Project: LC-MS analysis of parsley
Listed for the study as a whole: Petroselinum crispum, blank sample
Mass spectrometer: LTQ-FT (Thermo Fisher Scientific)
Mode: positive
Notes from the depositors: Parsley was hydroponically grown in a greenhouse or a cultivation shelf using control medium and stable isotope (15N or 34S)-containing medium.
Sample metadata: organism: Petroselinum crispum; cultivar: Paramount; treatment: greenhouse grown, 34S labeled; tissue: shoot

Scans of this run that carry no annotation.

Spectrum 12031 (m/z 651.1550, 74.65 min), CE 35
ions = [
    (271.036, 1.000),
    (272.123, 0.849),
    (433.330, 0.037),
    (434.237, 0.063),
    (519.269, 0.294),
    (520.248, 0.856),
    (566.142, 0.079),
    (633.471, 0.056)
]

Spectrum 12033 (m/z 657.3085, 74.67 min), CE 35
ions = [
    (351.151, 0.466),
    (409.261, 0.374),
    (442.444, 0.209),
    (449.352, 0.563),
    (451.042, 0.192),
    (467.503, 0.316),
    (539.375, 0.183),
    (544.794, 0.226),
    (559.409, 0.266),
    (567.303, 0.193),
    (583.259, 0.443),
    (597.254, 0.183),
    (599.222, 0.394),
    (613.158, 0.213),
    (621.490, 0.302),
    (628.417, 0.185),
    (639.218, 1.000),
    (640.258, 0.252)
]

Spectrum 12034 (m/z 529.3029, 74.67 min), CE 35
ions = [
    (190.999, 1.000),
    (221.215, 0.281),
    (234.982, 0.767),
    (271.340, 0.175),
    (323.261, 0.289),
    (337.243, 0.193),
    (341.039, 0.183),
    (399.213, 0.536),
    (424.874, 0.306),
    (429.167, 0.164),
    (441.412, 0.318),
    (455.440, 0.508),
    (458.543, 0.168),
    (465.163, 0.392),
    (493.135, 0.402),
    (510.770, 0.617),
    (511.516, 0.232),
    (512.489, 0.178)
]

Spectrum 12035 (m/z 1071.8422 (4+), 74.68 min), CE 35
ions = [
    (409.303, 0.192),
    (508.424, 0.110),
    (820.670, 0.089),
    (844.644, 0.212),
    (894.483, 0.086),
    (908.536, 0.717),
    (937.778, 0.101),
    (965.511, 0.086),
    (1025.797, 0.084),
    (1055.504, 0.100),
    (1096.028, 0.086),
    (1234.934, 1.000),
    (1235.753, 0.329),
    (1259.885, 0.321),
    (1277.890, 0.189),
    (1292.531, 0.467),
    (1321.527, 0.090),
    (1370.596, 0.157)
]

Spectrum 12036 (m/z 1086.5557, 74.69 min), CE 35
ions = [
    (692.286, 0.032),
    (759.372, 0.052),
    (776.826, 0.081),
    (777.492, 0.272),
    (795.421, 0.279),
    (849.610, 0.039),
    (906.462, 0.083),
    (924.275, 1.000),
    (939.601, 0.033),
    (957.322, 0.311),
    (1011.482, 0.048)
]

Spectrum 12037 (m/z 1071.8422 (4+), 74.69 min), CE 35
ions = [
    (409.366, 0.248),
    (508.312, 0.157),
    (780.842, 0.172),
    (843.948, 0.459),
    (845.367, 0.239),
    (873.780, 0.135),
    (908.357, 0.410),
    (909.228, 0.483),
    (910.318, 0.292),
    (1234.896, 1.000),
    (1235.854, 0.275),
    (1248.806, 0.133),
    (1250.400, 0.140),
    (1259.732, 0.478),
    (1292.717, 0.379),
    (1293.324, 0.141),
    (1300.441, 0.160),
    (1355.374, 0.144)
]

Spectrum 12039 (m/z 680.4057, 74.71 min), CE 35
ions = [
    (190.944, 0.152),
    (206.955, 0.604),
    (219.062, 0.711),
    (235.051, 0.806),
    (251.108, 1.000),
    (263.057, 0.879),
    (278.943, 0.467),
    (294.950, 0.315),
    (306.907, 0.296),
    (323.055, 0.377),
    (350.902, 0.254),
    (365.134, 0.114),
    (366.965, 0.914),
    (410.949, 0.368),
    (412.884, 0.141),
    (454.933, 0.216),
    (643.907, 0.168),
    (644.829, 0.832)
]

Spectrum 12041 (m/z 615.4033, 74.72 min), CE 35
ions = [
    (207.067, 0.035),
    (221.144, 0.136),
    (287.239, 0.045),
    (377.340, 0.044),
    (389.435, 0.038),
    (393.344, 0.033),
    (429.374, 0.037),
    (443.343, 0.032),
    (505.378, 0.049),
    (509.294, 0.062),
    (523.342, 1.000),
    (541.414, 0.039),
    (557.288, 0.067),
    (579.422, 0.060),
    (597.409, 0.670)
]

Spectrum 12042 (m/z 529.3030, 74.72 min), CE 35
ions = [
    (190.998, 1.000),
    (227.966, 0.417),
    (233.263, 0.253),
    (235.112, 0.484),
    (264.970, 0.139),
    (267.215, 0.182),
    (279.057, 0.402),
    (299.290, 0.111),
    (367.181, 0.114),
    (397.350, 0.172),
    (399.220, 0.431),
    (440.932, 0.208),
    (456.945, 0.112),
    (473.328, 0.151),
    (495.328, 0.185),
    (499.532, 0.113),
    (511.274, 0.420),
    (520.265, 0.255)
]

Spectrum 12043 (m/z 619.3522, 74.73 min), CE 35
ions = [
    (204.926, 0.307),
    (279.263, 0.284),
    (313.304, 0.232),
    (333.281, 0.364),
    (340.041, 0.292),
    (353.064, 0.478),
    (405.244, 0.403),
    (410.292, 0.250),
    (461.118, 0.304),
    (475.104, 0.272),
    (477.424, 0.201),
    (489.400, 0.211),
    (513.920, 0.232),
    (526.491, 0.328),
    (574.789, 0.203),
    (583.807, 0.968),
    (587.457, 0.212),
    (601.305, 1.000)
]

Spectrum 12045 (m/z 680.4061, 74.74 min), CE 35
ions = [
    (190.955, 0.150),
    (207.022, 0.578),
    (219.035, 0.469),
    (235.004, 0.614),
    (251.093, 1.000),
    (263.066, 0.595),
    (278.764, 0.580),
    (294.911, 0.375),
    (307.046, 0.293),
    (323.047, 0.623),
    (338.793, 0.161),
    (350.923, 0.233),
    (367.041, 0.762),
    (394.687, 0.193),
    (410.994, 0.327),
    (454.921, 0.204),
    (644.194, 0.499),
    (644.909, 0.663)
]

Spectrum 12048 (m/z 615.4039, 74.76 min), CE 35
ions = [
    (197.031, 0.054),
    (211.155, 0.064),
    (221.206, 0.055),
    (247.195, 0.058),
    (249.261, 0.055),
    (287.346, 0.058),
    (303.306, 0.042),
    (363.314, 0.048),
    (364.190, 0.050),
    (389.341, 0.063),
    (439.414, 0.040),
    (505.249, 0.151),
    (509.219, 0.193),
    (523.401, 1.000),
    (539.431, 0.046),
    (557.331, 0.043),
    (579.339, 0.062),
    (597.362, 0.712)
]

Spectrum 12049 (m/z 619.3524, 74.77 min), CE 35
ions = [
    (263.217, 0.124),
    (315.305, 0.119),
    (349.955, 0.198),
    (351.090, 0.177),
    (353.153, 0.243),
    (363.342, 0.126),
    (372.812, 0.147),
    (390.950, 0.126),
    (437.505, 0.119),
    (459.391, 0.170),
    (487.323, 0.167),
    (489.072, 0.347),
    (497.394, 0.224),
    (530.862, 0.133),
    (561.356, 0.322),
    (575.037, 0.139),
    (601.274, 1.000),
    (602.223, 0.146)
]

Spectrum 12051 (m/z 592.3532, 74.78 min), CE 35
ions = [
    (191.037, 0.410),
    (207.073, 0.340),
    (219.003, 0.345),
    (234.943, 0.519),
    (250.940, 0.688),
    (263.062, 0.342),
    (279.025, 0.314),
    (294.871, 0.208),
    (306.918, 0.156),
    (322.955, 0.792),
    (339.151, 0.101),
    (351.182, 0.115),
    (367.023, 0.396),
    (368.786, 0.115),
    (394.785, 0.153),
    (485.098, 0.101),
    (556.308, 0.273),
    (556.986, 1.000)
]

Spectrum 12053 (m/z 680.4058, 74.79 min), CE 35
ions = [
    (207.108, 0.061),
    (219.064, 0.072),
    (235.059, 0.069),
    (251.128, 0.079),
    (263.254, 0.049),
    (278.986, 0.081),
    (285.898, 0.092),
    (301.105, 1.000),
    (323.031, 0.099),
    (366.909, 0.083),
    (367.993, 0.088),
    (455.091, 0.057),
    (469.181, 0.064),
    (549.189, 0.410),
    (595.223, 0.085),
    (644.677, 0.056),
    (645.880, 0.084),
    (664.231, 0.061)
]

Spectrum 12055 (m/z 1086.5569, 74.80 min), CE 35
ions = [
    (597.430, 0.032),
    (679.386, 0.031),
    (759.395, 0.066),
    (777.318, 0.387),
    (795.416, 0.223),
    (849.512, 0.040),
    (906.273, 0.080),
    (924.270, 1.000),
    (939.374, 0.107),
    (957.345, 0.197),
    (1011.461, 0.041)
]

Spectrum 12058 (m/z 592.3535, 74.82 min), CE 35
ions = [
    (191.037, 0.371),
    (206.999, 0.303),
    (219.017, 0.352),
    (234.937, 0.407),
    (251.071, 0.663),
    (263.014, 0.287),
    (278.871, 0.296),
    (294.972, 0.286),
    (306.916, 0.117),
    (323.044, 0.646),
    (339.071, 0.082),
    (351.003, 0.161),
    (367.093, 0.398),
    (368.866, 0.125),
    (412.909, 0.160),
    (484.774, 0.082),
    (556.078, 0.187),
    (556.847, 1.000)
]

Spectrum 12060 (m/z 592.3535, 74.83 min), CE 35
ions = [
    (190.944, 0.249),
    (207.026, 0.152),
    (220.135, 0.169),
    (235.018, 0.378),
    (235.866, 0.187),
    (250.995, 0.250),
    (252.083, 0.261),
    (263.170, 0.149),
    (264.119, 0.135),
    (278.957, 0.262),
    (279.913, 0.141),
    (295.106, 0.139),
    (307.816, 0.130),
    (323.004, 0.180),
    (324.043, 0.397),
    (366.933, 0.170),
    (368.007, 0.192),
    (557.914, 1.000)
]

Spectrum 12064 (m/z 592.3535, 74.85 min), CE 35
ions = [
    (190.975, 0.219),
    (218.993, 0.201),
    (219.997, 0.194),
    (234.987, 0.402),
    (236.115, 0.221),
    (251.042, 0.329),
    (252.013, 0.292),
    (263.064, 0.214),
    (264.130, 0.194),
    (278.882, 0.201),
    (279.943, 0.174),
    (296.048, 0.143),
    (323.088, 0.438),
    (324.021, 0.345),
    (367.000, 0.200),
    (368.098, 0.256),
    (557.091, 0.281),
    (557.890, 1.000)
]

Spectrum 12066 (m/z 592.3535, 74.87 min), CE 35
ions = [
    (191.077, 0.231),
    (209.074, 0.204),
    (220.103, 0.248),
    (221.083, 0.189),
    (235.251, 0.248),
    (250.943, 0.167),
    (252.077, 0.207),
    (253.068, 0.441),
    (264.985, 0.311),
    (278.982, 0.230),
    (297.073, 0.223),
    (309.047, 0.185),
    (322.968, 0.324),
    (324.064, 0.267),
    (324.976, 0.426),
    (368.059, 0.209),
    (558.331, 0.308),
    (559.008, 1.000)
]

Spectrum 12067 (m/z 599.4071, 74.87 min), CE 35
ions = [
    (203.217, 0.045),
    (207.161, 0.068),
    (221.101, 0.104),
    (259.242, 0.030),
    (299.133, 0.032),
    (377.181, 0.069),
    (383.311, 0.034),
    (389.157, 0.030),
    (391.329, 0.040),
    (415.464, 0.043),
    (441.418, 0.116),
    (507.445, 1.000),
    (525.160, 0.061),
    (541.500, 0.032),
    (563.509, 0.110),
    (565.326, 0.032),
    (567.474, 0.057),
    (581.341, 0.395)
]

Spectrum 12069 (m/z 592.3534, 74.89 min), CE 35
ions = [
    (191.101, 0.199),
    (209.039, 0.141),
    (221.091, 0.173),
    (234.993, 0.276),
    (236.988, 0.189),
    (252.046, 0.158),
    (253.115, 0.343),
    (265.113, 0.152),
    (278.930, 0.200),
    (296.901, 0.189),
    (309.161, 0.105),
    (322.993, 0.308),
    (324.022, 0.126),
    (325.059, 0.363),
    (352.892, 0.145),
    (369.062, 0.141),
    (414.717, 0.124),
    (558.845, 1.000)
]

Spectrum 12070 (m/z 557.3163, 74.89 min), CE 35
ions = [
    (226.061, 0.111),
    (235.245, 0.115),
    (253.153, 0.103),
    (311.278, 0.127),
    (351.371, 0.239),
    (371.341, 0.139),
    (389.124, 0.140),
    (390.446, 0.228),
    (425.007, 0.112),
    (455.057, 0.130),
    (469.491, 0.101),
    (499.502, 0.164),
    (503.426, 0.135),
    (524.544, 0.122),
    (527.392, 0.165),
    (529.294, 1.000),
    (536.249, 0.206),
    (539.167, 0.460)
]

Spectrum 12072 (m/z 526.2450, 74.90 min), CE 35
ions = [
    (161.055, 0.226),
    (213.000, 0.211),
    (271.325, 0.283),
    (341.234, 0.147),
    (342.355, 0.189),
    (352.163, 0.177),
    (354.097, 0.290),
    (372.197, 0.139),
    (389.305, 0.125),
    (406.203, 0.330),
    (436.937, 0.246),
    (452.297, 0.190),
    (469.165, 0.176),
    (481.162, 0.329),
    (490.573, 0.226),
    (491.531, 0.124),
    (507.511, 1.000),
    (508.423, 0.277)
]

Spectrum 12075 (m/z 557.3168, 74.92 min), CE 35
ions = [
    (173.111, 0.183),
    (351.380, 0.543),
    (373.292, 0.315),
    (375.410, 0.184),
    (383.462, 0.329),
    (387.459, 0.356),
    (395.137, 0.424),
    (423.299, 0.356),
    (439.512, 0.242),
    (465.532, 0.206),
    (466.486, 0.184),
    (476.220, 0.264),
    (481.666, 0.264),
    (495.217, 0.529),
    (513.330, 0.373),
    (529.409, 0.979),
    (538.038, 0.222),
    (539.201, 1.000)
]

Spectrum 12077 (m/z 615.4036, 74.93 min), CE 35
ions = [
    (221.157, 0.087),
    (222.280, 0.044),
    (237.194, 0.053),
    (299.286, 0.032),
    (364.430, 0.036),
    (376.260, 0.048),
    (390.455, 0.047),
    (394.377, 0.033),
    (430.129, 0.048),
    (506.483, 0.088),
    (510.353, 0.075),
    (523.445, 0.211),
    (524.403, 1.000),
    (542.445, 0.031),
    (558.238, 0.043),
    (598.322, 0.590)
]

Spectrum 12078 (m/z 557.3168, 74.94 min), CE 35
ions = [
    (224.242, 0.162),
    (349.141, 0.277),
    (350.184, 0.140),
    (375.234, 0.241),
    (378.203, 0.173),
    (390.771, 0.343),
    (413.363, 0.167),
    (419.697, 0.160),
    (422.370, 0.239),
    (424.379, 0.192),
    (433.249, 0.140),
    (485.486, 0.148),
    (490.743, 0.173),
    (517.231, 0.161),
    (529.634, 0.307),
    (536.458, 0.212),
    (539.710, 0.259),
    (540.904, 1.000)
]

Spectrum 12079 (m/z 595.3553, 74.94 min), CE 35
ions = [
    (191.062, 0.196),
    (192.961, 0.181),
    (209.176, 0.174),
    (234.910, 0.211),
    (236.071, 0.289),
    (237.175, 0.191),
    (253.021, 0.151),
    (254.063, 0.163),
    (301.148, 0.257),
    (308.949, 0.181),
    (324.299, 0.170),
    (325.124, 0.203),
    (326.010, 0.187),
    (369.135, 0.169),
    (415.917, 0.206),
    (558.395, 0.192),
    (559.237, 0.269),
    (559.928, 1.000)
]

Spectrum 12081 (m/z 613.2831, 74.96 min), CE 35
ions = [
    (267.179, 0.203),
    (315.232, 0.187),
    (325.382, 0.157),
    (340.986, 0.279),
    (405.500, 0.385),
    (413.663, 0.208),
    (443.229, 0.430),
    (453.066, 0.164),
    (469.213, 0.169),
    (479.523, 0.411),
    (483.132, 0.253),
    (494.219, 0.422),
    (545.809, 0.169),
    (559.405, 0.171),
    (565.526, 0.215),
    (569.380, 0.255),
    (582.781, 0.175),
    (595.259, 1.000)
]

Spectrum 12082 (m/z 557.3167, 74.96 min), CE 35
ions = [
    (220.190, 0.455),
    (295.162, 0.672),
    (323.295, 0.419),
    (373.265, 0.531),
    (383.209, 0.247),
    (383.928, 0.437),
    (424.113, 0.472),
    (428.146, 0.319),
    (477.062, 0.375),
    (484.362, 0.275),
    (489.210, 0.374),
    (497.965, 0.342),
    (523.238, 0.460),
    (533.019, 0.265),
    (534.258, 0.318),
    (540.519, 1.000),
    (541.305, 0.252),
    (550.613, 0.366)
]

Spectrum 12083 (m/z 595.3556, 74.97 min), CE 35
ions = [
    (191.026, 0.273),
    (193.034, 0.253),
    (209.197, 0.248),
    (221.049, 0.279),
    (234.934, 0.359),
    (235.922, 0.247),
    (236.936, 0.260),
    (253.185, 0.406),
    (254.082, 0.255),
    (266.146, 0.300),
    (301.148, 0.543),
    (323.010, 0.269),
    (323.921, 0.280),
    (325.000, 0.314),
    (370.098, 0.252),
    (559.459, 0.945),
    (560.189, 1.000),
    (577.168, 0.350)
]

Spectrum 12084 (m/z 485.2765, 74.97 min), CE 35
ions = [
    (146.914, 0.314),
    (151.027, 0.293),
    (210.984, 0.208),
    (235.110, 0.667),
    (295.325, 0.230),
    (305.133, 0.297),
    (319.389, 0.272),
    (337.366, 0.238),
    (365.422, 0.277),
    (367.202, 0.275),
    (383.703, 0.351),
    (416.304, 0.231),
    (422.930, 0.213),
    (427.384, 0.246),
    (431.222, 0.202),
    (467.370, 1.000),
    (469.511, 0.212),
    (476.742, 0.468)
]

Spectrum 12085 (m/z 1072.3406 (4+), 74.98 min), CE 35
ions = [
    (409.206, 0.125),
    (747.544, 0.153),
    (842.999, 0.191),
    (844.830, 0.117),
    (908.319, 0.461),
    (909.316, 0.811),
    (910.639, 0.245),
    (958.102, 0.169),
    (972.736, 0.107),
    (1006.912, 0.123),
    (1025.621, 0.138),
    (1035.770, 0.126),
    (1234.893, 1.000),
    (1235.790, 0.200),
    (1249.122, 0.215),
    (1259.398, 0.168),
    (1292.657, 0.327),
    (1364.838, 0.148)
]

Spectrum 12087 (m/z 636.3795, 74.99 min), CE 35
ions = [
    (191.046, 0.584),
    (207.039, 0.524),
    (219.055, 0.476),
    (235.029, 0.676),
    (251.132, 0.973),
    (263.102, 0.558),
    (278.881, 0.435),
    (295.108, 0.199),
    (306.881, 0.259),
    (323.016, 1.000),
    (338.970, 0.189),
    (351.069, 0.130),
    (367.006, 0.620),
    (394.685, 0.135),
    (410.894, 0.239),
    (412.894, 0.178),
    (558.857, 0.123),
    (600.735, 0.973)
]

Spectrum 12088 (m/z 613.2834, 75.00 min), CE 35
ions = [
    (236.100, 0.623),
    (255.152, 0.347),
    (305.350, 0.448),
    (351.330, 0.446),
    (403.259, 0.316),
    (404.960, 0.319),
    (411.412, 0.583),
    (425.243, 0.347),
    (467.249, 0.581),
    (471.475, 0.678),
    (497.520, 0.500),
    (539.467, 0.538),
    (547.939, 0.422),
    (551.406, 0.360),
    (553.396, 0.724),
    (569.376, 0.328),
    (577.605, 0.732),
    (594.935, 1.000)
]

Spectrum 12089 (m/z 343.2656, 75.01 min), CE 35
ions = [
    (307.234, 0.041),
    (314.349, 0.030),
    (325.228, 1.000)
]

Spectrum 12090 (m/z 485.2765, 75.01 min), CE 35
ions = [
    (146.936, 0.138),
    (189.995, 0.138),
    (195.249, 0.234),
    (228.023, 0.333),
    (325.210, 0.325),
    (353.373, 0.236),
    (355.240, 0.151),
    (367.072, 0.214),
    (369.360, 0.447),
    (404.870, 0.375),
    (410.997, 0.455),
    (413.345, 0.151),
    (427.238, 0.355),
    (439.034, 0.144),
    (440.453, 0.310),
    (449.188, 0.248),
    (456.484, 0.214),
    (467.306, 1.000)
]

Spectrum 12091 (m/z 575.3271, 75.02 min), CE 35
ions = [
    (223.184, 0.174),
    (264.955, 0.156),
    (271.051, 0.179),
    (307.234, 0.164),
    (387.180, 0.351),
    (394.926, 0.279),
    (436.004, 0.235),
    (445.337, 0.494),
    (449.316, 0.172),
    (468.215, 0.466),
    (473.056, 0.257),
    (493.008, 0.404),
    (501.450, 0.210),
    (503.319, 0.273),
    (510.591, 0.215),
    (529.089, 1.000),
    (556.477, 0.227),
    (557.395, 0.750)
]

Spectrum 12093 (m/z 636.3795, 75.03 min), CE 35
ions = [
    (191.044, 0.499),
    (207.092, 0.431),
    (219.023, 0.472),
    (234.958, 0.746),
    (236.948, 0.108),
    (251.042, 0.770),
    (263.124, 0.383),
    (278.865, 0.316),
    (294.916, 0.272),
    (306.972, 0.134),
    (322.943, 0.908),
    (338.986, 0.150),
    (351.089, 0.147),
    (367.096, 0.764),
    (411.040, 0.378),
    (412.831, 0.179),
    (600.057, 0.130),
    (600.885, 1.000)
]

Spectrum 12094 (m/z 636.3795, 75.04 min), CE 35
ions = [
    (190.987, 0.591),
    (207.036, 0.547),
    (218.892, 0.286),
    (219.984, 0.320),
    (235.080, 0.509),
    (250.983, 0.604),
    (252.077, 0.729),
    (262.968, 0.394),
    (264.189, 0.444),
    (278.870, 0.282),
    (279.875, 0.412),
    (294.872, 0.309),
    (323.007, 0.425),
    (323.978, 0.408),
    (366.993, 0.282),
    (411.029, 0.377),
    (601.020, 0.308),
    (602.013, 1.000)
]

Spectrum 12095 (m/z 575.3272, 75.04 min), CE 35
ions = [
    (186.091, 0.077),
    (189.136, 0.074),
    (237.151, 0.073),
    (308.299, 0.082),
    (375.246, 0.120),
    (382.278, 0.074),
    (407.245, 0.095),
    (421.094, 0.084),
    (426.492, 0.074),
    (427.382, 0.093),
    (457.443, 0.077),
    (468.258, 0.296),
    (501.887, 0.070),
    (529.104, 1.000),
    (539.209, 0.080),
    (543.092, 0.080),
    (556.299, 0.125),
    (557.303, 0.354)
]

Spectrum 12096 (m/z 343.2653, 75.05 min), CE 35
ions = [
    (307.217, 0.038),
    (314.350, 0.037),
    (325.211, 1.000)
]

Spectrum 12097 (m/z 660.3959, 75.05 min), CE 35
ions = [
    (389.266, 0.041),
    (445.495, 0.137),
    (462.781, 0.050),
    (463.406, 0.618),
    (488.156, 0.032),
    (569.135, 0.033),
    (607.372, 1.000),
    (614.317, 0.041),
    (618.707, 0.032),
    (642.430, 0.123)
]

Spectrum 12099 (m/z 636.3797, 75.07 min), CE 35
ions = [
    (190.809, 0.689),
    (207.154, 0.426),
    (208.003, 0.439),
    (219.123, 0.330),
    (220.066, 0.655),
    (234.971, 1.000),
    (251.018, 0.675),
    (252.062, 0.557),
    (263.119, 0.316),
    (279.098, 0.405),
    (280.133, 0.443),
    (301.169, 0.530),
    (322.943, 0.931),
    (323.955, 0.617),
    (366.951, 0.567),
    (411.019, 0.391),
    (601.439, 0.916),
    (602.089, 0.756)
]

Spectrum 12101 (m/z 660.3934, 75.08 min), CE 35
ions = [
    (445.378, 0.271),
    (463.352, 0.850),
    (574.285, 0.036),
    (607.304, 1.000),
    (614.236, 0.035),
    (618.778, 0.060),
    (625.353, 0.049),
    (628.252, 0.041),
    (642.356, 0.117),
    (643.097, 0.037)
]

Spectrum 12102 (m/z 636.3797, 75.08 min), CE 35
ions = [
    (191.097, 0.194),
    (208.903, 0.313),
    (218.989, 0.191),
    (235.106, 0.398),
    (236.867, 0.616),
    (252.098, 0.226),
    (265.003, 0.440),
    (322.073, 0.208),
    (323.234, 0.370),
    (324.158, 0.289),
    (325.092, 0.222),
    (367.181, 1.000),
    (369.194, 0.207),
    (370.953, 0.222),
    (396.999, 0.238),
    (428.923, 0.355),
    (587.111, 0.210),
    (602.757, 0.864)
]

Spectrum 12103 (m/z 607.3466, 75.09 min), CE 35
ions = [
    (195.218, 0.086),
    (267.168, 0.183),
    (269.329, 0.106),
    (271.146, 1.000),
    (287.145, 0.108),
    (321.199, 0.107),
    (339.419, 0.178),
    (377.170, 0.159),
    (395.224, 0.461),
    (463.339, 0.170),
    (475.151, 0.754),
    (477.271, 0.097),
    (479.418, 0.086),
    (533.349, 0.091),
    (547.328, 0.093),
    (553.287, 0.139),
    (571.342, 0.180),
    (589.445, 0.517)
]

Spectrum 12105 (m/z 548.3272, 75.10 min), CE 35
ions = [
    (191.018, 0.182),
    (207.027, 0.288),
    (218.989, 0.205),
    (234.943, 0.208),
    (251.110, 0.404),
    (263.126, 0.115),
    (278.921, 0.186),
    (295.135, 0.151),
    (323.005, 0.374),
    (338.827, 0.068),
    (350.789, 0.205),
    (394.912, 0.157),
    (412.866, 0.054),
    (441.126, 0.083),
    (470.798, 0.127),
    (512.247, 0.172),
    (513.012, 1.000),
    (530.293, 0.060)
]

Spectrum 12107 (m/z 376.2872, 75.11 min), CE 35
ions = [
    (124.144, 0.094),
    (151.099, 0.072),
    (176.990, 0.091),
    (232.224, 0.156),
    (239.081, 0.058),
    (258.718, 0.070),
    (269.327, 0.072),
    (285.204, 0.082),
    (300.192, 0.148),
    (320.302, 0.100),
    (335.382, 0.183),
    (340.086, 0.060),
    (341.320, 0.349),
    (352.885, 0.143),
    (358.184, 1.000),
    (359.207, 0.283),
    (360.125, 0.104),
    (362.266, 0.078)
]

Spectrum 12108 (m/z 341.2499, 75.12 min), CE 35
ions = [
    (247.304, 0.063),
    (305.219, 0.042),
    (323.236, 1.000)
]

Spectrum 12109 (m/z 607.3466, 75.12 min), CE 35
ions = [
    (267.193, 0.081),
    (269.188, 0.065),
    (271.137, 1.000),
    (285.042, 0.056),
    (303.343, 0.051),
    (339.293, 0.144),
    (359.323, 0.053),
    (377.368, 0.092),
    (395.106, 0.366),
    (463.376, 0.125),
    (474.544, 0.057),
    (475.230, 0.426),
    (487.152, 0.048),
    (526.402, 0.047),
    (529.398, 0.077),
    (553.407, 0.059),
    (571.441, 0.158),
    (589.470, 0.348)
]

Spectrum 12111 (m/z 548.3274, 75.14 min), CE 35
ions = [
    (191.171, 0.119),
    (207.102, 0.259),
    (219.036, 0.151),
    (234.918, 0.249),
    (250.988, 0.499),
    (263.075, 0.219),
    (279.028, 0.298),
    (295.091, 0.158),
    (306.955, 0.108),
    (323.020, 0.590),
    (350.770, 0.156),
    (368.943, 0.066),
    (382.798, 0.071),
    (394.699, 0.070),
    (412.910, 0.114),
    (440.984, 0.095),
    (512.352, 0.349),
    (513.010, 1.000)
]

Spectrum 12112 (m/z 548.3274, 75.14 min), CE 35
ions = [
    (190.887, 0.134),
    (207.082, 0.220),
    (208.053, 0.116),
    (234.884, 0.278),
    (251.007, 0.365),
    (252.136, 0.225),
    (263.020, 0.199),
    (264.145, 0.118),
    (278.964, 0.224),
    (294.902, 0.185),
    (301.142, 0.230),
    (322.887, 0.398),
    (324.113, 0.198),
    (350.874, 0.118),
    (352.039, 0.117),
    (512.227, 0.133),
    (513.006, 1.000),
    (514.078, 0.628)
]

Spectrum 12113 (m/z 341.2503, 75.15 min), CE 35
ions = [
    (121.039, 0.034),
    (134.917, 0.035),
    (247.256, 0.045),
    (323.244, 1.000)
]

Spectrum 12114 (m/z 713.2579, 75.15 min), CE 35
ions = [
    (325.088, 0.291),
    (366.975, 0.185),
    (377.096, 0.140),
    (440.278, 0.159),
    (467.285, 0.207),
    (485.727, 0.207),
    (519.461, 0.160),
    (538.962, 0.190),
    (569.235, 0.234),
    (571.384, 0.159),
    (583.231, 0.141),
    (600.540, 1.000),
    (601.606, 0.526),
    (624.891, 0.153),
    (655.461, 0.247),
    (667.471, 0.348),
    (694.074, 0.314),
    (695.311, 0.437)
]

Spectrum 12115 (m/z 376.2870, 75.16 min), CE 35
ions = [
    (156.016, 0.349),
    (206.058, 0.226),
    (209.041, 0.162),
    (222.050, 0.193),
    (281.300, 0.330),
    (286.301, 0.256),
    (317.354, 0.261),
    (320.218, 0.358),
    (327.043, 0.288),
    (328.284, 0.163),
    (330.361, 0.578),
    (333.197, 0.195),
    (341.302, 0.224),
    (345.046, 0.235),
    (350.684, 0.323),
    (358.161, 1.000),
    (359.109, 0.873),
    (360.179, 0.163)
]

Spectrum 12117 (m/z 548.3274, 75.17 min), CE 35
ions = [
    (191.045, 0.118),
    (206.982, 0.201),
    (219.001, 0.127),
    (234.881, 0.211),
    (251.009, 0.339),
    (252.041, 0.090),
    (262.993, 0.127),
    (278.868, 0.171),
    (294.943, 0.188),
    (301.144, 0.098),
    (323.010, 0.376),
    (338.759, 0.076),
    (351.067, 0.093),
    (394.775, 0.069),
    (412.807, 0.086),
    (512.077, 0.131),
    (512.904, 1.000),
    (513.911, 0.323)
]

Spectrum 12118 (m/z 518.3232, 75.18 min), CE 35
ions = [
    (184.053, 1.000),
    (271.042, 0.056),
    (500.343, 0.641)
]

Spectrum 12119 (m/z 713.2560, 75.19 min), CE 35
ions = [
    (308.841, 0.331),
    (325.277, 0.183),
    (362.959, 0.253),
    (469.046, 0.213),
    (489.034, 0.151),
    (494.920, 0.153),
    (525.384, 0.276),
    (527.363, 0.485),
    (552.301, 0.181),
    (559.227, 0.375),
    (564.046, 0.144),
    (592.099, 0.174),
    (600.559, 1.000),
    (606.643, 0.177),
    (651.360, 0.198),
    (651.975, 0.154),
    (669.290, 0.156),
    (695.268, 0.484)
]

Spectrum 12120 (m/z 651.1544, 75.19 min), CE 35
ions = [
    (271.087, 0.916),
    (272.167, 1.000),
    (404.150, 0.034),
    (433.040, 0.034),
    (434.195, 0.054),
    (491.301, 0.081),
    (519.083, 0.139),
    (520.168, 0.821),
    (566.252, 0.040),
    (594.033, 0.036),
    (607.879, 0.034),
    (633.704, 0.056),
    (634.455, 0.044)
]
